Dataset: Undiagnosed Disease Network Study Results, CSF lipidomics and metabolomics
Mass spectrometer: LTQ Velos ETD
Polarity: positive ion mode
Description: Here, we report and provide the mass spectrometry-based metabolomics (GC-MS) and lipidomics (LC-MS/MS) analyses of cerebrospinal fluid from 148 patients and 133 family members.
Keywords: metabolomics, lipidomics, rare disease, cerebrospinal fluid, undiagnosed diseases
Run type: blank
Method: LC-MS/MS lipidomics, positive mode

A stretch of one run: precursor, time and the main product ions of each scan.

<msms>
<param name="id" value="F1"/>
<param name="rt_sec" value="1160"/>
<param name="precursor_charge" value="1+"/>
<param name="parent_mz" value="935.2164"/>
<m_z>917.559 916.466 900.287 899.339 876.920 875.829 874.904 850.750 849.845 847.201 844.950 805.763 749.103 684.825 603.845 530.196 456.048 381.176</m_z>
<RelativeIntensity>33 27 100 25 23 24 21 40 27 61 19 28 22 19 41 23 18 21</RelativeIntensity>
</msms>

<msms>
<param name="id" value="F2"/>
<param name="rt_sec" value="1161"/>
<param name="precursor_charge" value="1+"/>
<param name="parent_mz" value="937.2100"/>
<m_z>921.230 920.411 919.369 905.143 901.962 900.144 892.947 877.676 876.948 874.110 848.990 839.057 771.224 758.281 607.569 573.599 535.119 473.867</m_z>
<RelativeIntensity>33 54 23 55 100 31 40 36 25 32 53 26 26 50 25 23 30 23</RelativeIntensity>
</msms>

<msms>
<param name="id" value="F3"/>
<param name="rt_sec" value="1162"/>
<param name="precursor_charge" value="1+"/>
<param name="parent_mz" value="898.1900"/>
<m_z>881.828 881.217 880.610 879.776 863.485 862.821 849.301 791.149 790.283 789.366 775.105</m_z>
<RelativeIntensity>6 100 23 11 4 3 6 26 6 7 4</RelativeIntensity>
</msms>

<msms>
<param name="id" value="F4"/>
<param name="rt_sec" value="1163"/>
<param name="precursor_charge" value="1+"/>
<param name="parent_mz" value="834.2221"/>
<m_z>429.091 371.103 359.030 355.071 341.019 299.063 285.011 281.052 267.000 225.044 223.065 207.033 149.046</m_z>
<RelativeIntensity>8 4 18 100 27 26 32 41 16 14 27 5 6</RelativeIntensity>
</msms>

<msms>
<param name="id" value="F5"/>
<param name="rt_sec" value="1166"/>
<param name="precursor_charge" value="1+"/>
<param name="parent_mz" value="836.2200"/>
<m_z>361.029 359.029 357.069 356.072 355.071 343.017 341.018 301.062 300.064 299.062 286.011 285.011 283.050 282.052 281.052 267.000 225.045 223.065</m_z>
<RelativeIntensity>12 20 78 43 100 16 27 13 13 33 14 42 19 14 47 19 23 42</RelativeIntensity>
</msms>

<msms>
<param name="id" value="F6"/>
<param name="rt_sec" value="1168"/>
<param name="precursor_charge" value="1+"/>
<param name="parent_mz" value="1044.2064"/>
<m_z>1027.057 1025.944 1013.288 1009.172 1007.523 1000.396 993.232 985.983 985.015 983.969 982.087 979.266 959.326 937.297 935.739 921.215 920.489 905.263</m_z>
<RelativeIntensity>27 18 4 100 4 6 62 5 3 7 3 5 10 20 5 14 3 10</RelativeIntensity>
</msms>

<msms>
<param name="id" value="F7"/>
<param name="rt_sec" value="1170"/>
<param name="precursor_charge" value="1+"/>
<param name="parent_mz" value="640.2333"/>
<m_z>519.139 459.160 385.128 371.111 355.068 311.097 237.082</m_z>
<RelativeIntensity>3 4 6 17 3 15 100</RelativeIntensity>
</msms>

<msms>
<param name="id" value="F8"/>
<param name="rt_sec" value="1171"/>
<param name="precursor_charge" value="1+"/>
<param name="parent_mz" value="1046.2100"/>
<m_z>1029.221 1028.108 1011.227 1010.555 1009.770 995.238 988.253 987.095 978.011 960.996 945.168 939.304 938.599 923.046 907.100 896.174 836.370 717.260</m_z>
<RelativeIntensity>12 13 100 16 9 36 7 4 5 4 6 11 11 7 11 5 4 4</RelativeIntensity>
</msms>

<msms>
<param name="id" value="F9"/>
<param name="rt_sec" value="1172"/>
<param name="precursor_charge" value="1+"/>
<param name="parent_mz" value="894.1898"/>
<m_z>802.138 742.342 668.957 603.785 594.938 534.973 460.950 400.988 299.066 297.909 281.053 274.233 246.184 225.046 221.085 167.056 149.045 147.066</m_z>
<RelativeIntensity>7 6 100 6 62 30 17 11 7 6 14 6 6 6 27 6 52 10</RelativeIntensity>
</msms>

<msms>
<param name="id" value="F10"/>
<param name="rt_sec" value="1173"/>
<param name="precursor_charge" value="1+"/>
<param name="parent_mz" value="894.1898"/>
<m_z>877.180 875.784 861.104 859.265 845.148 809.359 757.056</m_z>
<RelativeIntensity>100 9 31 8 52 3 14</RelativeIntensity>
</msms>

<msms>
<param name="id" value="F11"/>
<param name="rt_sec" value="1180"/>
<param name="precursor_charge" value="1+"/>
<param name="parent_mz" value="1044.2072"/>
<m_z>1033.076 1028.006 1027.201 1026.308 1009.235 1008.159 1000.146 993.092 985.895 983.838 959.305 943.183 937.076 911.374 910.297 796.808 591.074 425.216</m_z>
<RelativeIntensity>9 9 19 33 100 18 8 54 14 22 24 13 17 8 8 8 11 8</RelativeIntensity>
</msms>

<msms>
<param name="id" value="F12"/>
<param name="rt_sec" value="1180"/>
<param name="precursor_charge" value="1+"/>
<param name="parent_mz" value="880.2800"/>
<m_z>862.475 844.885 817.111 815.526 795.307 792.046 579.199 505.155 504.277 503.192 447.198 445.164 430.124 429.153 371.162 357.077 356.105 355.100</m_z>
<RelativeIntensity>10 6 100 5 7 4 9 9 5 6 4 4 5 6 5 14 15 23</RelativeIntensity>
</msms>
